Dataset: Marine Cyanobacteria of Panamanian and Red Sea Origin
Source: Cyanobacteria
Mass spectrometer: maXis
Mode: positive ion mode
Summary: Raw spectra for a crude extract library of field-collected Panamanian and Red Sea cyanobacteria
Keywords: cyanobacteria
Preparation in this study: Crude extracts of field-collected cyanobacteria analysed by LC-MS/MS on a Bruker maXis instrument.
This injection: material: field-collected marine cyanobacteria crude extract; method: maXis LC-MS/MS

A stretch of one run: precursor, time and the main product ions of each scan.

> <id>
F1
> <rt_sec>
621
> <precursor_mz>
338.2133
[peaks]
124.021|6.5
140.015|19.5
152.015|35.9
153.055|6.4
166.031|11.3
180.050|6.2
193.056|10.9
194.060|6.0
208.226|7.5
210.136|8.1
222.100|6.7
235.203|5.5
320.203|100.0
321.206|23.8
322.210|10.1
338.213|85.4
//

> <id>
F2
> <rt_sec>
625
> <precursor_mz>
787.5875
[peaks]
184.072|9.6
188.047|7.5
377.246|5.6
390.254|4.9
407.167|5.8
714.407|10.0
785.600|5.1
787.591|100.0
//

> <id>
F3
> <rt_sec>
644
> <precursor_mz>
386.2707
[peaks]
109.103|7.4
112.024|6.2
119.016|16.5
128.016|6.9
138.036|5.5
140.049|5.4
152.017|6.1
160.038|6.2
292.209|5.6
294.224|25.9
295.229|8.9
320.204|14.1
322.256|13.8
354.250|6.7
366.249|15.7
367.249|7.3
384.257|14.6
386.272|100.0
//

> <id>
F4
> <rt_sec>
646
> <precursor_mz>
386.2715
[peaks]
97.101|2.6
111.116|6.2
119.020|2.4
159.116|2.6
160.041|5.8
162.035|2.4
184.885|2.4
218.874|2.5
227.238|5.3
264.135|3.6
292.207|2.6
294.224|6.3
322.257|2.9
354.245|11.0
355.248|3.8
366.250|5.3
384.254|5.4
386.272|100.0
//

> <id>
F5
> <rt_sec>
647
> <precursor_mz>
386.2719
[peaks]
97.095|3.5
100.060|2.7
119.017|3.9
149.102|3.0
160.045|10.1
188.054|2.7
227.237|12.8
288.182|3.0
294.221|3.4
308.226|2.9
320.210|3.7
354.244|15.7
355.253|7.8
355.679|3.1
366.243|3.8
384.248|5.6
384.335|3.7
386.271|100.0
//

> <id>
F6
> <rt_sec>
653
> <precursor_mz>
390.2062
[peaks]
123.077|5.8
145.101|4.4
149.026|7.6
188.048|4.2
270.187|5.6
388.188|6.0
390.208|100.0
//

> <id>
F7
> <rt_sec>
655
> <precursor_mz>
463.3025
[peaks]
198.057|6.5
368.265|13.2
415.340|6.6
460.328|7.0
463.304|100.0
//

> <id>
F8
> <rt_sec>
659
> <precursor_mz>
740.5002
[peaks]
161.060|5.4
171.035|8.6
179.105|6.3
181.053|5.6
253.065|8.8
353.239|5.5
383.205|10.3
564.449|5.6
574.452|5.9
592.448|9.9
593.450|5.8
639.589|6.0
649.461|10.2
651.486|12.6
652.504|7.1
705.473|6.9
738.622|11.2
740.503|100.0
//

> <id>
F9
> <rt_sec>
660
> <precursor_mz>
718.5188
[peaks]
149.055|55.4
159.037|8.6
222.220|12.3
238.217|16.0
248.200|8.6
266.211|17.8
274.239|13.0
284.222|30.6
285.231|8.9
302.231|22.5
328.284|17.3
498.317|9.6
552.463|16.5
570.472|100.0
571.473|33.7
682.501|15.8
700.511|9.7
718.524|18.3
//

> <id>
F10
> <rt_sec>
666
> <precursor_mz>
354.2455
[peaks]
112.022|18.8
113.024|1.1
114.015|1.0
119.015|5.7
120.017|1.7
126.039|1.7
137.046|1.2
140.053|1.6
172.042|1.3
236.237|5.4
237.242|1.6
254.249|1.0
294.224|3.5
295.282|1.1
313.289|1.3
331.305|2.5
352.226|1.2
354.246|100.0
//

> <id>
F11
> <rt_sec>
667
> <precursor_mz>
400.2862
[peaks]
97.102|9.8
110.109|5.7
111.118|9.0
147.117|4.5
172.093|5.5
174.067|12.6
180.088|4.0
227.236|7.8
252.140|5.8
368.259|6.1
369.256|3.6
397.367|4.2
398.382|4.0
400.287|100.0
//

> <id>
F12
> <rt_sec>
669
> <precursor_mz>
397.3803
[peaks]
105.072|28.0
107.091|29.8
134.096|40.8
147.114|37.2
152.045|28.0
153.053|29.3
159.102|26.1
161.132|41.3
174.059|58.7
201.168|23.9
227.242|34.9
320.199|22.9
335.186|25.2
363.224|27.5
368.271|27.5
380.257|27.5
395.205|27.5
397.382|100.0
//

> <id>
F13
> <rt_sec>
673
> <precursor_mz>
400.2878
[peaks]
97.100|2.6
100.020|1.2
111.116|4.2
112.120|1.1
119.016|1.4
125.132|1.0
134.096|2.7
135.101|1.0
160.042|10.3
188.049|2.1
189.057|1.3
207.106|1.1
241.253|35.5
242.255|5.4
354.248|4.5
355.252|3.2
398.269|1.2
400.288|100.0
//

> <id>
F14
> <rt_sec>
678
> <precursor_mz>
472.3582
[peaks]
97.067|5.9
99.078|6.7
107.048|5.5
125.059|21.0
135.045|18.7
153.055|76.7
154.055|8.0
155.065|7.1
171.065|100.0
172.068|6.8
182.051|8.2
193.044|4.8
198.085|6.1
266.181|6.0
271.152|9.9
283.191|27.2
284.192|4.7
395.315|4.8
//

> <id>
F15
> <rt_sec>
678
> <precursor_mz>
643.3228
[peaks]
188.141|32.6
190.167|29.7
195.116|36.4
216.142|53.6
244.130|34.3
262.147|31.0
280.153|100.0
340.168|33.5
389.255|33.9
411.260|28.0
415.263|28.9
422.178|33.5
474.274|65.7
477.315|75.7
507.261|70.3
586.401|78.7
641.447|72.0
643.324|67.4
//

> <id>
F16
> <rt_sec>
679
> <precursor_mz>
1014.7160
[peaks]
115.072|6.5
275.209|6.2
448.270|6.8
449.250|5.6
477.327|18.2
478.317|10.0
500.372|7.3
503.337|4.2
538.390|6.2
558.382|12.4
560.391|100.0
561.395|26.5
562.417|7.9
563.357|5.6
564.359|5.4
651.328|4.5
//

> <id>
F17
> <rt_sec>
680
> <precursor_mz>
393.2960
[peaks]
98.012|3.9
98.882|4.4
113.136|4.1
121.031|6.2
134.104|3.6
148.823|3.7
149.023|100.0
150.027|14.0
151.032|3.5
167.033|16.1
168.037|5.8
171.067|3.8
173.089|3.8
188.053|9.2
199.169|4.4
377.245|3.9
391.281|17.2
393.295|87.4
//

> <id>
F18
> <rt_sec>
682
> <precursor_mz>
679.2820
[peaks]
203.115|17.6
361.088|9.9
408.156|13.5
409.155|12.5
505.247|53.8
506.245|30.1
541.223|20.6
543.221|24.3
577.197|12.8
579.191|13.9
581.204|21.7
613.289|9.6
615.310|11.4
676.484|13.3
677.286|100.0
677.414|10.5
677.452|10.6
679.283|58.1
//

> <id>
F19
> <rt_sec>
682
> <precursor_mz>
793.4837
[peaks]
149.022|12.7
184.076|6.2
220.124|8.2
307.222|9.4
309.253|8.1
313.275|12.7
407.274|8.6
415.280|8.5
465.242|16.6
491.265|16.1
531.513|9.1
540.603|8.2
544.255|6.1
551.507|8.4
663.396|9.5
791.502|7.5
791.527|9.2
793.484|100.0
//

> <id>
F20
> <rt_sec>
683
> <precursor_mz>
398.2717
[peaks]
134.095|10.4
140.017|7.3
152.019|3.1
166.030|6.3
168.044|5.2
188.051|3.5
194.064|4.1
208.077|4.2
219.096|8.8
238.131|3.9
241.253|6.4
302.193|3.0
320.202|23.0
321.205|8.7
322.201|3.8
352.229|34.7
353.233|10.7
398.273|100.0
//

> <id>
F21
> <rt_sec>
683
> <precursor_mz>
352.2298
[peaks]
114.001|2.1
128.016|2.7
140.016|7.6
152.016|13.6
153.021|6.8
154.013|2.3
154.032|3.6
155.035|1.7
166.031|4.9
180.047|4.0
181.050|1.7
194.063|5.4
236.109|2.3
302.192|2.8
320.204|35.3
321.208|11.0
322.202|2.0
352.231|100.0
//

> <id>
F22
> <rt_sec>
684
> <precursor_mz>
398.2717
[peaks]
134.095|8.0
140.017|5.4
168.049|4.0
182.065|3.6
188.052|3.6
208.079|5.4
219.096|7.1
220.098|2.7
222.095|3.3
236.110|3.0
241.251|3.4
302.193|3.8
320.204|15.9
321.204|5.0
352.230|33.3
353.234|11.6
354.232|3.1
398.272|100.0
//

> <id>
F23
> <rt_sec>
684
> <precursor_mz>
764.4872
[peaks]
301.141|6.5
374.212|100.0
375.216|20.6
376.212|7.6
413.267|63.9
414.270|15.5
415.273|3.5
//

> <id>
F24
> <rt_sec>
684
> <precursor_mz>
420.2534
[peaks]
165.095|3.4
327.269|2.3
417.368|2.6
418.425|2.9
420.254|100.0
//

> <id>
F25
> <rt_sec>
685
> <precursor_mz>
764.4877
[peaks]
301.141|6.1
374.214|100.0
375.216|18.5
376.212|5.3
413.267|60.0
414.269|16.3
415.273|3.5
//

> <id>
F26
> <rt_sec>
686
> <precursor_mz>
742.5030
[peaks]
279.156|2.0
320.205|7.4
352.231|15.8
353.234|6.2
374.213|100.0
375.215|21.8
376.212|6.1
391.282|45.5
392.284|12.4
//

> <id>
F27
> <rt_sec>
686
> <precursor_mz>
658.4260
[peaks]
150.126|6.7
228.139|6.4
233.077|8.0
235.195|8.8
246.147|23.9
251.077|7.5
256.128|11.8
274.140|6.6
287.056|7.0
292.154|12.9
293.155|9.2
486.277|16.4
487.290|6.5
546.303|10.2
598.405|13.8
599.411|8.2
655.528|8.8
658.427|100.0
//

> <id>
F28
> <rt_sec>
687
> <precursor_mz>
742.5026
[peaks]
320.205|4.4
352.229|6.7
374.213|100.0
375.216|25.2
376.213|8.8
391.282|48.1
392.285|11.3
393.289|4.1
//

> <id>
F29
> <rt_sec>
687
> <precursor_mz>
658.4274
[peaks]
135.081|6.9
201.126|9.6
228.140|9.3
246.148|15.0
247.147|6.0
247.158|6.6
292.154|12.2
293.158|9.8
374.157|7.7
426.260|6.0
486.285|12.8
487.280|10.6
539.388|8.4
546.305|8.1
598.401|10.6
655.461|7.9
656.309|6.9
658.427|100.0
//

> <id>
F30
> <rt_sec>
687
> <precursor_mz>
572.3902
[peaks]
175.109|7.5
188.052|4.0
202.124|9.1
230.117|5.6
248.129|7.0
249.127|9.5
266.133|6.0
288.130|6.7
292.152|4.3
296.949|4.9
313.274|8.2
320.220|7.7
374.207|3.8
400.243|9.8
460.265|6.3
512.373|12.5
569.427|5.1
572.394|100.0
//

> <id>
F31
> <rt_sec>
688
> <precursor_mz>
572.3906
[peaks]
174.125|4.5
187.150|3.6
202.122|4.7
220.134|6.4
248.127|12.9
249.126|5.2
266.138|4.3
267.136|5.4
288.126|10.7
292.156|3.7
310.168|3.5
313.273|5.5
348.143|4.8
400.244|8.9
401.247|6.0
460.264|8.2
513.388|4.0
572.393|100.0
//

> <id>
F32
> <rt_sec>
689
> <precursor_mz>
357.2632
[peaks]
106.972|4.7
119.016|19.4
142.013|9.6
154.012|12.0
155.016|9.2
168.028|5.9
253.125|6.4
296.240|5.9
297.247|5.1
304.192|5.1
305.193|4.7
321.212|8.1
322.201|17.6
323.204|25.4
324.211|9.8
354.232|34.0
355.232|100.0
357.266|67.7
//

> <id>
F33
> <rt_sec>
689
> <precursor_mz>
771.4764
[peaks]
184.075|5.4
331.228|7.8
352.243|6.6
368.262|8.7
374.209|10.1
376.213|7.3
414.148|6.0
416.152|28.4
420.201|8.1
420.255|100.0
421.263|27.6
422.254|9.5
422.338|8.2
425.206|5.6
712.484|16.5
767.369|12.1
768.371|6.7
768.523|10.6
//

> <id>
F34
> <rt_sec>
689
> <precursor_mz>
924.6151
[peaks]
202.124|2.6
266.140|4.6
460.266|6.4
512.369|5.1
572.393|100.0
573.397|40.9
574.399|9.0
922.010|13.3
923.013|4.4
//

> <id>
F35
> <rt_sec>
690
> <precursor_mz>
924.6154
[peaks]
248.128|6.6
266.138|6.1
400.245|2.2
460.269|3.7
512.366|2.1
572.391|100.0
573.395|42.7
574.402|8.0
575.400|2.5
922.010|16.2
923.003|3.9
//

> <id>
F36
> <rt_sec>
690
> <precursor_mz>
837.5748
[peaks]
109.925|2.5
240.245|2.5
262.107|3.3
285.129|2.5
313.271|2.1
374.215|11.2
375.221|5.0
485.356|2.2
486.356|100.0
487.359|24.8
488.360|9.8
489.352|3.8
572.391|3.2
573.412|2.7
837.563|3.2
//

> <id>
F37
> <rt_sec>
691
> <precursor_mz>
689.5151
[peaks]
107.084|4.8
180.114|5.5
320.207|35.3
321.208|17.9
349.239|4.2
351.681|6.0
352.231|100.0
353.236|6.8
354.236|7.0
366.151|5.2
532.439|4.0
549.489|4.9
671.463|4.0
685.563|4.4
686.457|7.4
687.191|6.8
687.464|17.1
689.518|96.9
//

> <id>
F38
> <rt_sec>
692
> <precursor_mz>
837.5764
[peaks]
184.069|4.5
188.106|4.4
230.048|3.7
233.183|3.8
313.274|5.4
374.222|10.4
486.356|100.0
487.356|24.1
487.419|5.0
488.365|7.1
489.356|3.1
510.294|4.5
572.394|5.1
583.258|4.7
833.468|2.8
834.463|4.1
835.514|5.8
837.574|4.3
//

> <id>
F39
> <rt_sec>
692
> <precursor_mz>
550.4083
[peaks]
119.050|11.4
120.055|10.4
165.123|11.5
174.127|25.5
175.113|13.1
194.127|11.0
202.123|21.6
203.107|15.3
225.126|15.8
230.124|9.4
248.128|82.0
249.132|18.4
264.267|10.1
266.139|100.0
267.141|42.2
337.253|9.7
378.265|25.0
379.263|11.3
//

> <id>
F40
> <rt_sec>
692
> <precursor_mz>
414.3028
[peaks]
97.101|6.6
97.876|2.4
100.018|2.2
111.117|5.2
125.131|4.0
133.031|3.1
139.148|3.5
174.059|8.2
241.253|31.8
242.256|9.9
294.222|2.7
301.134|2.7
308.293|2.2
368.259|15.5
369.267|2.2
375.222|3.8
412.359|10.4
414.304|100.0
//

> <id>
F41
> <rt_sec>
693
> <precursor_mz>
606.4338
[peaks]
149.099|6.8
151.159|8.1
190.122|8.1
217.124|18.1
234.148|9.4
235.141|7.0
251.181|7.4
258.145|27.4
276.159|39.5
322.164|14.4
332.239|7.8
336.189|12.1
364.190|9.5
434.308|15.7
603.413|12.7
603.496|8.3
604.429|13.2
606.434|100.0
//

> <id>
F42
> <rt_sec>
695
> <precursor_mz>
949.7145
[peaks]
374.231|15.6
409.142|4.5
486.354|100.0
487.360|21.4
488.120|3.6
488.369|8.0
490.160|3.0
491.344|3.3
583.288|2.9
945.645|5.7
946.586|4.0
946.637|5.5
//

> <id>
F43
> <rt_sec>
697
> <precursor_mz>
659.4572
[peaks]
223.142|46.1
247.131|16.7
251.139|11.2
269.147|16.4
292.143|10.8
307.193|11.8
333.143|25.6
381.276|11.0
443.311|11.4
465.339|16.3
547.337|11.9
579.287|10.4
599.444|14.1
600.450|10.7
601.447|10.4
657.307|24.3
657.368|10.8
659.459|100.0
//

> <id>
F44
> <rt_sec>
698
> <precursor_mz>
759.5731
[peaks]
105.069|3.3
118.096|3.8
184.074|11.2
199.077|3.6
206.191|3.4
219.100|3.7
313.270|3.1
323.116|6.3
405.201|4.5
500.391|3.9
535.325|5.0
586.540|3.6
647.453|17.3
648.454|12.3
703.450|3.7
757.508|7.2
757.586|3.7
759.577|100.0
//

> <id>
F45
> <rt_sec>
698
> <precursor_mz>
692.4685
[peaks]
219.092|8.0
238.138|9.8
244.167|9.4
366.164|8.1
498.334|9.5
516.481|9.0
520.311|11.6
524.371|8.3
595.545|8.4
610.480|9.8
632.449|15.4
633.444|13.2
679.525|12.2
689.452|14.4
689.504|15.1
689.567|8.7
690.524|10.1
692.467|100.0
//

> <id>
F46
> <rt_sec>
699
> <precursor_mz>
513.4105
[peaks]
161.803|5.9
188.052|5.0
273.792|6.3
306.163|6.8
340.258|5.4
409.223|5.3
484.244|3.4
510.352|4.2
511.282|4.5
511.362|19.5
511.449|5.2
513.411|100.0
//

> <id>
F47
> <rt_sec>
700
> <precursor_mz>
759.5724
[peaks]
133.084|8.8
184.074|15.6
231.101|4.6
261.108|5.4
281.091|4.8
287.091|4.6
305.108|5.5
323.109|10.2
336.705|4.4
535.330|11.1
536.330|5.3
586.533|5.0
647.447|41.1
648.452|11.1
649.464|5.0
756.524|4.5
757.506|7.2
759.574|100.0
//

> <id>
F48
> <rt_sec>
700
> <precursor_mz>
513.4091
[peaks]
185.133|3.4
219.095|5.2
510.453|3.4
511.231|3.7
511.313|6.1
511.358|36.0
511.439|3.0
513.413|100.0
//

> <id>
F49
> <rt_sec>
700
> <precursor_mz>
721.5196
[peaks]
219.087|5.0
277.144|5.9
278.137|5.1
296.199|8.0
303.122|7.9
354.169|5.4
369.352|8.0
427.311|5.4
448.252|7.6
525.514|10.0
542.510|10.0
612.424|7.9
660.475|5.9
663.486|11.2
718.537|12.9
719.418|5.5
719.485|18.8
721.523|100.0
//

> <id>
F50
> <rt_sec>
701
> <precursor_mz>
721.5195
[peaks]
146.144|6.2
227.796|6.3
261.129|4.3
304.144|6.1
378.201|4.2
412.205|6.2
433.262|13.8
466.283|4.3
525.242|4.1
543.516|4.5
551.434|7.6
659.449|5.8
663.476|7.1
663.513|12.2
717.563|5.8
718.419|4.5
719.457|14.6
721.520|100.0
//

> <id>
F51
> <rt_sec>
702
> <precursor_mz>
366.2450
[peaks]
109.102|5.1
114.002|3.1
128.014|3.8
140.015|14.0
152.016|16.4
153.023|7.1
154.026|4.0
166.031|11.1
180.048|6.4
182.066|3.4
194.065|5.4
236.110|4.0
264.138|4.2
302.191|6.0
320.204|42.9
321.208|6.6
322.201|7.6
366.246|100.0
//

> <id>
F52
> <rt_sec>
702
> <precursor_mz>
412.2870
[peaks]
95.084|5.6
140.016|10.2
144.012|4.5
152.017|4.5
182.065|6.6
194.059|6.6
196.077|4.6
219.099|7.8
238.128|6.7
255.267|6.7
302.194|6.3
320.204|23.3
321.207|5.7
323.209|4.4
366.247|25.3
367.248|10.9
368.260|4.6
412.287|100.0
//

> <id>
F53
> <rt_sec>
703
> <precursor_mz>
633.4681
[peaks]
146.118|5.5
177.056|5.5
185.131|5.7
200.102|8.6
202.085|7.2
223.150|6.1
259.130|7.9
269.144|12.3
381.276|14.5
388.259|8.4
461.254|7.1
464.232|5.2
577.458|13.6
578.444|6.1
610.390|7.4
630.525|6.0
631.422|8.0
633.472|100.0
//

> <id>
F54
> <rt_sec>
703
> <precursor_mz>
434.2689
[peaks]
149.027|4.6
432.166|3.0
434.270|100.0
//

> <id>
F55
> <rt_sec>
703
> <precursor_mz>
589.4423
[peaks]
131.057|8.0
134.095|6.7
142.052|4.7
143.065|5.9
188.050|5.2
193.053|12.5
219.095|13.1
415.715|4.9
416.249|7.1
461.351|6.9
479.260|8.6
548.469|7.1
569.799|8.2
570.311|9.4
586.416|5.7
587.370|6.0
587.410|20.8
589.441|100.0
//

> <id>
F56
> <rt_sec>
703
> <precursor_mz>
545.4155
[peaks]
219.090|7.3
262.244|8.7
324.651|7.7
384.155|7.9
389.242|8.5
419.275|5.1
421.271|8.1
528.484|5.5
543.365|14.4
543.442|8.5
545.417|100.0
//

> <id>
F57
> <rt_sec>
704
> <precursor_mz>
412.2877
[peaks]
95.086|3.2
125.999|2.9
128.017|3.8
140.015|6.4
180.048|2.6
182.062|3.3
194.064|6.5
196.078|4.0
208.078|4.7
210.095|3.8
224.113|2.6
241.255|3.0
302.195|5.9
320.203|16.5
321.208|3.3
366.246|33.1
367.251|3.5
412.289|100.0
//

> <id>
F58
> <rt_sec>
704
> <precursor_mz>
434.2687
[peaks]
100.074|3.9
366.255|6.3
402.344|4.0
432.316|3.4
432.390|2.6
434.269|100.0
//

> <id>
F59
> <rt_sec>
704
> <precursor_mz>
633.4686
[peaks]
145.033|4.4
177.055|7.7
200.108|2.8
268.124|2.8
269.135|3.6
299.731|4.2
305.218|3.2
507.324|4.1
521.312|2.9
561.287|12.8
562.284|3.4
571.116|3.8
577.450|4.0
617.445|4.0
618.443|4.2
620.686|3.3
631.434|7.9
633.469|100.0
//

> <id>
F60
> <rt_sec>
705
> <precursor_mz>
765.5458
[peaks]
146.118|34.0
184.075|11.1
189.177|8.5
195.140|7.5
203.154|11.4
247.091|7.3
265.109|9.4
323.112|8.4
366.246|9.8
381.094|8.2
491.257|7.8
500.396|9.5
632.712|7.5
651.347|7.6
761.524|10.5
762.607|8.5
763.503|10.6
765.547|100.0
//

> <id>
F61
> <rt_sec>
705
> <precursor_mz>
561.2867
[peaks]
435.251|21.9
447.216|23.6
448.268|21.9
461.229|14.0
476.227|14.8
477.218|11.7
503.204|12.5
504.246|22.7
518.269|12.3
532.247|38.8
533.250|14.8
535.268|21.7
535.305|30.2
536.277|12.0
537.314|13.9
558.446|12.0
559.382|28.5
561.286|100.0
//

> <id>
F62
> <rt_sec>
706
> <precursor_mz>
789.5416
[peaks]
184.073|3.3
205.085|2.7
352.226|3.7
352.274|2.9
370.240|6.4
370.274|3.2
372.254|6.2
421.225|3.0
425.360|100.0
426.363|32.4
427.365|6.9
428.169|22.1
429.171|7.1
430.170|3.6
434.269|2.8
787.546|2.9
787.599|3.3
789.550|12.1
//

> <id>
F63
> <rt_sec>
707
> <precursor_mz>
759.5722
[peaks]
135.083|7.5
184.073|6.0
236.235|13.5
366.240|5.1
388.228|100.0
389.056|5.0
389.231|89.1
390.229|91.8
391.229|34.5
392.233|7.6
465.957|4.7
591.394|5.6
647.448|7.8
648.449|10.6
738.627|5.1
755.465|5.2
756.468|10.6
759.573|45.8
//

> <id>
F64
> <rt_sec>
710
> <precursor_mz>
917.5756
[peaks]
271.283|12.9
325.083|14.0
454.941|14.2
502.399|13.1
552.272|16.2
565.249|26.2
577.288|20.4
579.258|25.0
580.259|22.7
591.259|24.2
626.221|16.9
637.295|18.1
638.304|20.0
639.277|53.8
640.284|14.6
641.285|19.6
915.600|26.5
917.576|100.0
//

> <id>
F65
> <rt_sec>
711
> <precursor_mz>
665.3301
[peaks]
185.131|8.9
324.977|8.8
362.772|9.9
429.086|17.7
460.225|10.6
473.236|12.4
503.290|9.5
549.282|8.9
559.268|83.7
560.270|36.1
561.273|9.2
587.269|28.6
588.269|21.6
619.293|28.1
620.297|11.9
651.442|8.9
662.497|9.5
665.331|100.0
//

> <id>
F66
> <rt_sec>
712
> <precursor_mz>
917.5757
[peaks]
415.174|43.3
471.244|39.3
527.303|32.5
528.297|40.2
577.278|34.8
579.253|42.2
580.260|34.5
581.266|30.2
619.284|31.6
638.306|30.5
639.268|43.0
640.280|28.5
693.363|31.6
731.411|31.3
749.430|43.9
805.482|41.3
915.599|39.6
917.572|100.0
//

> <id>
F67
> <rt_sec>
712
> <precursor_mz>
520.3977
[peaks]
149.094|19.9
163.111|8.4
163.139|6.9
165.036|6.9
190.121|9.8
191.108|7.5
192.107|8.3
219.096|8.4
232.128|11.1
250.144|38.8
251.146|8.3
271.157|11.7
278.137|38.4
297.151|10.1
397.293|12.6
408.267|9.9
518.375|8.4
520.401|100.0
//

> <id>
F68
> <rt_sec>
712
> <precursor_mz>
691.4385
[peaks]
161.094|5.5
205.085|18.3
223.095|5.4
233.076|6.1
251.091|31.6
252.084|7.9
269.104|5.4
325.160|7.0
407.167|5.5
519.289|8.6
521.296|5.6
579.310|7.1
631.416|10.7
632.424|7.0
688.471|12.7
689.492|13.9
689.565|6.1
691.440|100.0
//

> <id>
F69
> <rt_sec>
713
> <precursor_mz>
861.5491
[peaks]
415.174|97.8
471.238|100.0
472.242|27.9
527.301|90.3
528.302|37.8
619.291|18.7
637.298|31.1
675.350|22.1
693.361|85.7
694.367|25.8
731.416|16.2
732.412|25.8
749.425|59.1
750.432|18.3
800.519|15.6
801.516|20.6
859.544|18.0
861.547|38.7
//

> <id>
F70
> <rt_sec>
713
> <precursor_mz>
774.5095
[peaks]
259.096|11.3
260.169|7.6
277.103|8.6
288.164|7.4
295.118|10.5
316.161|6.5
332.148|9.0
334.162|21.4
354.249|6.4
368.262|6.5
369.258|6.3
600.341|6.8
662.389|11.4
714.491|12.2
717.444|7.3
772.501|18.7
772.595|6.5
774.509|100.0
//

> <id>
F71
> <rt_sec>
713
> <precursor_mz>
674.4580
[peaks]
124.085|16.6
133.088|27.7
140.050|17.7
259.103|25.7
264.266|25.1
267.149|18.3
270.112|16.6
282.281|18.0
293.173|16.9
335.213|30.6
393.891|18.3
421.251|39.7
529.366|23.4
593.217|24.0
658.634|18.6
671.457|18.9
672.532|47.4
674.458|100.0
//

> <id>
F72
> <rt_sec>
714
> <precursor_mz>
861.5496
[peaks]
149.059|14.3
163.112|16.3
415.175|75.6
471.237|66.3
472.240|19.8
527.300|100.0
528.303|27.3
563.226|21.4
619.293|20.6
637.301|34.9
675.356|17.1
693.361|55.8
694.366|30.3
731.414|17.7
732.418|12.7
749.424|47.4
750.428|28.9
861.559|14.6
//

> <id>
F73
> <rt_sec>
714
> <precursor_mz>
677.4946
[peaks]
121.101|5.1
335.220|4.5
389.087|5.1
421.261|5.1
503.247|21.8
504.239|7.9
549.283|20.7
550.287|11.6
565.272|5.8
575.263|6.4
593.274|55.5
594.279|20.0
635.284|4.6
649.305|7.8
674.457|13.8
674.531|5.0
675.459|16.6
677.496|100.0
//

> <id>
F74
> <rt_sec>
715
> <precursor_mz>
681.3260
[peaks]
236.153|8.4
446.349|6.2
474.384|6.1
480.250|11.9
497.315|7.1
503.241|27.1
504.251|9.3
549.285|24.8
550.292|14.5
575.267|12.0
593.276|79.5
594.279|40.2
635.286|9.9
660.653|6.9
677.491|21.6
678.499|22.8
679.494|13.9
681.328|100.0
//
